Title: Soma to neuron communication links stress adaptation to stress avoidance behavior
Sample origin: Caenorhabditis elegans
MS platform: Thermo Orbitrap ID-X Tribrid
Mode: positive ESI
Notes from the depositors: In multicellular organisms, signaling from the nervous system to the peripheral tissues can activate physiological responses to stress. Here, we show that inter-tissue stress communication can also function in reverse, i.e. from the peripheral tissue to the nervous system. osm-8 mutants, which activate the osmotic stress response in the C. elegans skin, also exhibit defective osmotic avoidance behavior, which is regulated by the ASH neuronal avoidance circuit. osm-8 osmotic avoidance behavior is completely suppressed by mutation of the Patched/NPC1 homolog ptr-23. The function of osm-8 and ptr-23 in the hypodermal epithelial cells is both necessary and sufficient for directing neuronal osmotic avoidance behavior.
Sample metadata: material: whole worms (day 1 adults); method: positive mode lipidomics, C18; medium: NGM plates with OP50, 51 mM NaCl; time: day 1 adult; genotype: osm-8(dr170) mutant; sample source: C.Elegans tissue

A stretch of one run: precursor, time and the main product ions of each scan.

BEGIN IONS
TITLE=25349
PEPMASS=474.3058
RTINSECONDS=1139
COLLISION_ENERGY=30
102.1279 32
88.1121 100
72.9575 20
59.0602 41
END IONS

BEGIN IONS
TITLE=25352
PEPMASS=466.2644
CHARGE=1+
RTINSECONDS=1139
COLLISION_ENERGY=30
239.8779 100
61.3617 92
50.8511 98
END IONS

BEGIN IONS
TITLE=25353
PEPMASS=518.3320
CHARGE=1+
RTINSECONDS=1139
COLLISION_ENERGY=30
308.8234 23
88.1122 100
64.9121 25
59.0600 31
END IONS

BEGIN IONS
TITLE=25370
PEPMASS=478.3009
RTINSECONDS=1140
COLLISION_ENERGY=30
173.7230 2
88.1119 100
55.7016 2
END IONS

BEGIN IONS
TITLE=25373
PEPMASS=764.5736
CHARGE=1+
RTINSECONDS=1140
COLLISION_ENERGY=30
236.9304 7
170.7774 8
102.1275 100
END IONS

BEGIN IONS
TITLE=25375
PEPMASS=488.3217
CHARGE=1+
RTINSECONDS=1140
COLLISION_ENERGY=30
102.1272 35
88.1121 100
79.0406 23
57.6043 24
END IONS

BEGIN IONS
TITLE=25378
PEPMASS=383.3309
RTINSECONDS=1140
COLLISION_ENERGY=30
383.3319 100
137.0578 13
102.1276 16
88.1120 20
END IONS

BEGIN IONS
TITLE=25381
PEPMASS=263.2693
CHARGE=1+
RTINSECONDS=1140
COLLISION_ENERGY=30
146.1536 14
132.1383 100
61.8959 9
58.0610 11
END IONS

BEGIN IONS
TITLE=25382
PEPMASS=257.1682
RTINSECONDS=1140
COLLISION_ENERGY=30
257.1674 100
159.7177 18
END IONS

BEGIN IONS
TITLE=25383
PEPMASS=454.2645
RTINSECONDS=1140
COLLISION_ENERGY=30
301.9171 55
259.7016 52
130.9539 55
107.7354 59
88.1122 100
END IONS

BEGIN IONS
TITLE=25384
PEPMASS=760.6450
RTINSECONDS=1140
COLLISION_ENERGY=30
517.4301 100
491.4168 66
262.1868 45
222.9985 56
184.0742 57
164.9058 50
133.0862 74
89.0599 49
END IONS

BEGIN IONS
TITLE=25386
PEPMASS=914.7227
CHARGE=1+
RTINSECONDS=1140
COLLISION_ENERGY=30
337.4500 71
318.5849 74
184.0746 100
END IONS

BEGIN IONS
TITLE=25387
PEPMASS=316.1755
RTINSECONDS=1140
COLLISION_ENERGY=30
239.9052 85
169.0050 88
165.9410 72
158.0523 89
125.1347 84
118.0494 89
88.1120 100
80.0712 87
75.8936 96
END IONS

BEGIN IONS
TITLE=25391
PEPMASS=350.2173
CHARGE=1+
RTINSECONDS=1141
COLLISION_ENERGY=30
188.9369 95
78.7205 88
76.2440 86
71.1020 87
66.6381 100
54.6335 93
END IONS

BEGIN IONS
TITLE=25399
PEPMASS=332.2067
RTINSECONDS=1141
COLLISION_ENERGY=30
88.1118 100
78.1167 45
END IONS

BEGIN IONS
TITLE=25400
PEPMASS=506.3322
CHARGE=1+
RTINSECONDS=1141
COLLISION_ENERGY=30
179.8711 20
164.9744 22
88.1117 100
59.0603 29
END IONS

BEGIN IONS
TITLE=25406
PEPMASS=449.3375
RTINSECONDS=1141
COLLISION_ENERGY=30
394.8784 14
232.4516 17
153.4292 14
118.6526 12
88.1120 50
70.5694 15
59.0603 100
END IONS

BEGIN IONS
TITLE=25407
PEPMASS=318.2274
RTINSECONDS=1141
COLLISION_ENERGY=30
149.4265 79
99.0444 94
97.0645 82
91.3588 85
86.4986 100
67.3143 76
55.4375 81
END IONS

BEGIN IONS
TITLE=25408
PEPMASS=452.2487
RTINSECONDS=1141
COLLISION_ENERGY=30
321.0222 40
320.6573 48
239.1483 56
177.1160 40
151.0974 39
133.0860 100
109.0379 40
89.0598 63
88.1117 64
END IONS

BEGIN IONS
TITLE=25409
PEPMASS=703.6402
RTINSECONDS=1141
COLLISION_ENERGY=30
703.6424 100
594.8594 11
284.2495 10
180.7793 10
153.0952 11
133.0857 12
89.0598 24
75.0221 11
END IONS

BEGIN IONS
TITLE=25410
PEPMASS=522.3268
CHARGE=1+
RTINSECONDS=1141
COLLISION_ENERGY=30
305.1738 32
219.9997 28
209.1308 30
201.0820 45
109.9154 32
88.1120 100
55.8910 28
END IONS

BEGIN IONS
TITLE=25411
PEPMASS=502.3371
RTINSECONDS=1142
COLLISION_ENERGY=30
138.7423 20
102.1276 38
88.1118 100
59.0605 25
END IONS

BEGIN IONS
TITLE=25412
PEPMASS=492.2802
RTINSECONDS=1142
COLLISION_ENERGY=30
279.3821 5
102.1275 100
88.1120 13
86.7939 4
59.0604 7
52.5296 5
END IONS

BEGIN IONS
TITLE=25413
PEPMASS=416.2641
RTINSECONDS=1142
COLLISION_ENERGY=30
132.9375 22
120.0895 20
102.1273 35
88.1119 100
END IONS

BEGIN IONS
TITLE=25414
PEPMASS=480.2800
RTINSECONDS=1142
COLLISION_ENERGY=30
466.9263 17
89.1155 24
88.1118 100
82.9428 18
END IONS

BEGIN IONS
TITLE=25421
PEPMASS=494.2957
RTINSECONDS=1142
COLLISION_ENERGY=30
341.0371 75
123.8752 68
103.1307 100
88.1121 78
END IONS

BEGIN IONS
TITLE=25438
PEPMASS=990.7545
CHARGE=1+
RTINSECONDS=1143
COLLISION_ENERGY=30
417.4287 37
282.2795 100
282.0584 36
272.9326 32
129.1465 36
END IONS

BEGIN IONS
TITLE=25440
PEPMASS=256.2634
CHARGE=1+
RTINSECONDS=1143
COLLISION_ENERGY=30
256.2632 100
194.0098 15
100.0687 10
END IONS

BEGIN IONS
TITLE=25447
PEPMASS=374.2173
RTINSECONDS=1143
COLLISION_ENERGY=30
369.6362 30
228.5742 30
205.1001 33
102.1277 40
88.1120 100
67.5585 32
END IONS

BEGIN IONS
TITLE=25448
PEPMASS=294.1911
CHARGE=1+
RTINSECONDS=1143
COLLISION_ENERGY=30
277.1879 81
155.4736 86
93.4071 100
END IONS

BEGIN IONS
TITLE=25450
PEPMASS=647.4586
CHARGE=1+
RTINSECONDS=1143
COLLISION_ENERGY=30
647.4534 100
441.2899 16
127.8738 7
END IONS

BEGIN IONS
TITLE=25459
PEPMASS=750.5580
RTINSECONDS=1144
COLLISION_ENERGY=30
624.3923 3
438.0101 3
146.9298 3
88.1119 100
END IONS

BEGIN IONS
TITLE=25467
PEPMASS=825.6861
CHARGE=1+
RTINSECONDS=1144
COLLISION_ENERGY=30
333.4264 20
182.0808 100
165.4695 20
END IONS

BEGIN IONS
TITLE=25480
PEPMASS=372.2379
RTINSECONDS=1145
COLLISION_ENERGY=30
301.6074 15
232.1520 16
114.4959 15
88.6430 15
88.1117 100
79.3306 14
74.8365 15
74.0958 16
51.8751 16
END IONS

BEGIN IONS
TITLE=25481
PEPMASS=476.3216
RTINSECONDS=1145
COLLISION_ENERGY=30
263.0909 26
120.0409 28
102.1268 35
88.1120 100
87.8866 28
59.0604 32
END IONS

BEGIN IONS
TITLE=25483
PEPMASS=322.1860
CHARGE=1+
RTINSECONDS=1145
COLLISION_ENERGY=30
300.6373 100
184.6047 76
70.5498 79
END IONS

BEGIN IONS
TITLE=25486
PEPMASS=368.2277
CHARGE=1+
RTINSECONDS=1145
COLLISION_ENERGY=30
62.5902 100
END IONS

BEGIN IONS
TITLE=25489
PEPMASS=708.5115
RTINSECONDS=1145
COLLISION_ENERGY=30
663.4554 29
607.3915 62
551.3273 97
495.2657 100
486.5178 21
187.7950 21
88.1122 22
END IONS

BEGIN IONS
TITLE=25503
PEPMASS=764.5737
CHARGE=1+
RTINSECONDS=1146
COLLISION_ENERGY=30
559.2960 4
233.9621 4
221.6887 4
102.1275 100
80.6194 3
END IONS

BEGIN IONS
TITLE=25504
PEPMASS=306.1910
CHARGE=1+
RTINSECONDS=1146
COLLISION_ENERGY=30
259.1972 100
254.6299 82
199.6563 75
189.3552 86
59.6852 81
53.1298 67
END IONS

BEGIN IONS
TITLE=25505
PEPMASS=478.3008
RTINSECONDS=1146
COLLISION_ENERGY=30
88.1118 100
END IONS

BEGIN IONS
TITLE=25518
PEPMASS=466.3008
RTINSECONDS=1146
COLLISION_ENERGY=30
456.1651 54
102.1274 77
88.1119 100
78.0546 56
74.0962 63
59.0608 59
END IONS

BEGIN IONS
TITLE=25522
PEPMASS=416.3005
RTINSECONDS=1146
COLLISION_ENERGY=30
279.0628 15
191.6044 16
136.3406 15
109.1791 16
102.1274 34
88.1118 100
78.6952 16
END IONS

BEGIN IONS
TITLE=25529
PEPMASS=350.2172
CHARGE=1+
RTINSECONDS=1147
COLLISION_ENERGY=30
224.7348 94
154.5828 100
130.8876 73
117.6786 83
105.0262 84
99.5683 69
97.0655 93
END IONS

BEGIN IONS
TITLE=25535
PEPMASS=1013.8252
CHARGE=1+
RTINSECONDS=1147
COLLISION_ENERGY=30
901.8604 58
617.5432 86
378.2690 54
282.2768 100
END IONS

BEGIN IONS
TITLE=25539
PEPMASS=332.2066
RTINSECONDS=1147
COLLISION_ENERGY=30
178.0001 71
169.0874 100
88.1119 90
64.9209 74
END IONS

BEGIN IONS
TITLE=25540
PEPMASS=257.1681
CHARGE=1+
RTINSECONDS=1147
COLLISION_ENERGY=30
257.1675 100
229.7031 15
204.3916 15
166.3654 15
102.8888 14
81.9146 15
68.7324 14
END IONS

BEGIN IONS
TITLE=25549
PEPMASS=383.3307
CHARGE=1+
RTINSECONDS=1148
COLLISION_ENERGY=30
383.3293 100
238.5858 15
182.0588 15
160.7539 15
113.6147 17
97.7906 14
66.1030 15
END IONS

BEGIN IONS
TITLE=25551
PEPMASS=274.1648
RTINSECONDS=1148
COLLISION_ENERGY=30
136.5004 100
130.3712 91
127.5600 81
113.0594 100
74.8216 87
72.4453 92
71.5258 96
57.3569 94
END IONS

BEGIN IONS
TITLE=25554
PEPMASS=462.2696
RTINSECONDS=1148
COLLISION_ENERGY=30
185.0681 20
102.1278 65
92.6404 20
88.1117 100
END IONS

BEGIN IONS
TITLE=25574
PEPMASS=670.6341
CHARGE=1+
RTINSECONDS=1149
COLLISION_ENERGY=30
528.6757 88
332.4045 100
310.4577 86
294.1948 93
159.7799 86
106.8174 86
91.3950 90
END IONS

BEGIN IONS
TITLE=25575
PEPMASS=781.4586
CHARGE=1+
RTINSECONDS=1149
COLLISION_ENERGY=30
726.0380 27
564.7907 28
195.0471 27
182.0814 42
176.8926 27
118.1226 100
102.1279 63
93.0860 28
END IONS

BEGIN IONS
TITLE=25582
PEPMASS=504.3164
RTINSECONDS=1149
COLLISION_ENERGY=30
362.2119 19
301.5207 17
123.3783 16
102.1274 39
92.6990 17
88.1117 100
74.3249 18
58.2558 20
END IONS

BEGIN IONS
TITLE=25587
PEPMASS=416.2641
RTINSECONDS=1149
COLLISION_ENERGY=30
344.8195 23
196.9234 23
183.2272 25
126.8915 27
88.1120 100
END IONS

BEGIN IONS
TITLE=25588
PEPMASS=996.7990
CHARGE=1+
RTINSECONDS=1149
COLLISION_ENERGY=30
589.5200 40
588.5095 20
556.4594 17
369.8748 19
310.3112 100
282.2793 77
219.2645 19
103.9514 23
END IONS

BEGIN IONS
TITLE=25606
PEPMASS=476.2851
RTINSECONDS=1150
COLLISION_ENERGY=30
377.2733 35
349.0782 32
285.8340 37
175.1049 35
125.8672 41
102.1276 74
97.9974 39
88.1120 100
59.0605 52
END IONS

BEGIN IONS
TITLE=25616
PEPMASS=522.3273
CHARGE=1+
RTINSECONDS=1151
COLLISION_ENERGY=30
449.2395 30
297.1205 28
199.0787 29
102.1275 39
88.1122 100
END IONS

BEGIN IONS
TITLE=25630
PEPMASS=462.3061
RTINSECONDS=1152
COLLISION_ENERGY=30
102.1276 64
96.0430 20
88.1117 100
59.0604 23
END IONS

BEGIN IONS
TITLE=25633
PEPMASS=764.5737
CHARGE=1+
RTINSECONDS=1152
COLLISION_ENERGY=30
566.1464 5
237.5550 4
157.7108 5
117.6290 4
103.8804 4
102.1275 100
END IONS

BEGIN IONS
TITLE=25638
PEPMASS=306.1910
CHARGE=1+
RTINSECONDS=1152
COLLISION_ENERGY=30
299.2345 83
289.1319 100
92.3773 98
87.3020 100
76.4874 86
57.8839 87
50.5736 78
END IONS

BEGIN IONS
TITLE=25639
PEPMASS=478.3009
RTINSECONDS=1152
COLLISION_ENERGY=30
88.1118 100
END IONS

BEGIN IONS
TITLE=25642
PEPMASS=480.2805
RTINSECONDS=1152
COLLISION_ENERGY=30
266.9550 13
146.8227 13
102.1274 13
88.1118 100
END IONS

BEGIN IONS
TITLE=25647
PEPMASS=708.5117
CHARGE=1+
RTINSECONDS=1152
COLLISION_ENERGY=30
663.4546 39
607.3902 68
551.3278 87
495.2647 100
490.4369 17
414.9521 19
395.1267 18
255.1656 17
195.0596 18
162.0861 17
END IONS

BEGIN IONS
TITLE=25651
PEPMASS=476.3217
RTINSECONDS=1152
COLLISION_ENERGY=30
333.3894 26
212.9775 28
111.0435 26
102.1275 33
88.1119 100
END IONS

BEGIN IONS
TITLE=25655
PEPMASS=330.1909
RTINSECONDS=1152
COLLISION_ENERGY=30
220.7031 43
89.5515 44
88.1120 100
82.9008 43
75.3622 50
END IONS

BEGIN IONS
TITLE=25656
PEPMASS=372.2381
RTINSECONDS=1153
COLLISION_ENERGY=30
257.9659 23
161.9352 22
102.1275 24
88.1119 100
END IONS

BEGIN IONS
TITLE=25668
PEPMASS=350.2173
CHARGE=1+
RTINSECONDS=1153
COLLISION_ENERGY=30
197.7298 97
137.8864 83
135.6185 100
128.9269 87
87.5748 76
END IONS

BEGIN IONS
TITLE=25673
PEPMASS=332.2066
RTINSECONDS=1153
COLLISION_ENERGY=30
323.6071 35
183.3655 32
155.1043 42
102.9196 35
88.1121 100
63.1419 29
END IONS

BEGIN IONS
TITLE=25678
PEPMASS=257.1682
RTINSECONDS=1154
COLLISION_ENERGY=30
257.1666 100
209.2396 16
121.0259 16
113.0590 14
END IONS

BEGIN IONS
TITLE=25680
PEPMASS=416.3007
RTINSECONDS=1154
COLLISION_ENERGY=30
371.0789 18
102.1273 22
88.1118 100
59.0605 18
END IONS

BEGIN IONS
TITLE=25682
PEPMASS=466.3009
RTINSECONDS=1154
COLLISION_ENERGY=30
285.2068 42
234.9245 45
234.1428 46
88.1120 100
END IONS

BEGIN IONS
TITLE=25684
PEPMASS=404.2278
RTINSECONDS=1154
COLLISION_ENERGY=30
268.5146 21
201.0278 20
170.3954 23
139.7316 21
118.3103 20
88.1118 100
59.0605 25
END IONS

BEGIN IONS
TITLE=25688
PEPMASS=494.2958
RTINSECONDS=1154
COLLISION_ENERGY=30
358.4064 42
137.9547 45
106.0898 42
102.1276 100
88.1119 65
53.0282 52
END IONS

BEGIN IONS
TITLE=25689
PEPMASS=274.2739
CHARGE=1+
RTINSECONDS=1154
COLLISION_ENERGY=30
274.2731 100
266.7303 13
165.4772 14
136.2175 13
97.7687 13
88.5839 12
82.3536 14
75.6914 13
68.1590 13
58.2520 13
END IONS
